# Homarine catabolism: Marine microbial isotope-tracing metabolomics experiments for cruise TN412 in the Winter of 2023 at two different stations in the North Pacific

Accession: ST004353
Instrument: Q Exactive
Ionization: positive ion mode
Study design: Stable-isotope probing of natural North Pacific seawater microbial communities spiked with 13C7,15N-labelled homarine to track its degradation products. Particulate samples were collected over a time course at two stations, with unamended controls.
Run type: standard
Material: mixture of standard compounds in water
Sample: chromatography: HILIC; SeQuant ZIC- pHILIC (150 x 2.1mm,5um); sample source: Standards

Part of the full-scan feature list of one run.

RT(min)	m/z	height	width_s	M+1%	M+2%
13.29	204.024	2.9e4	10	-	-
13.29	82.066	2.7e4	50	-	-
13.31	393.034	1.8e5	12	19	-
13.31	415.016	1.2e5	13	23	-
13.31	397.005	9.2e4	12	-	-
13.31	87.045	7.2e4	11	-	-
13.31	277.040	4.7e4	10	-	-
13.31	356.950	4.4e4	17	-	-
13.31	85.029	2.8e4	6	-	-
13.31	404.997	2.7e4	7	-	-
13.31	100.087	2.6e4	29	-	-
13.32	296.989	1.7e5	15	-	-
13.32	322.038	1.5e5	14	22	-
13.32	403.009	8.1e4	8	24	-
13.32	430.981	5.8e4	11	-	-
13.32	206.102	5.6e4	8	-	-
13.32	340.160	5.5e4	8	-	-
13.32	320.005	5.4e4	15	-	-
13.32	401.026	3.8e4	8	-	-
13.32	183.102	3.0e4	50	-	-
13.32	301.058	2.9e4	9	-	-
13.32	101.024	2.9e4	9	-	-
13.32	515.031	2.8e4	5	-	-
13.32	422.022	2.7e4	12	-	-
13.34	193.095	1.2e5	39	-	-
13.34	415.003	5.5e4	12	-	-
13.34	60.058	4.9e4	12	-	-
13.34	200.040	4.4e4	18	-	-
13.34	177.051	3.9e4	18	-	-
13.34	209.069	3.3e4	38	-	-
13.34	446.985	3.1e4	13	-	-
13.35	281.012	1.3e5	14	23	-
13.35	236.073	9.4e4	20	-	-
13.37	223.056	1.1e5	17	-	-
13.37	338.016	1.1e5	16	-	-
13.37	318.981	2.7e4	15	-	-
13.39	324.988	1.0e5	16	-	-
13.39	256.166	3.5e4	38	-	-
13.40	222.022	7.6e4	6	-	-
13.40	77.039	5.2e4	23	-	-
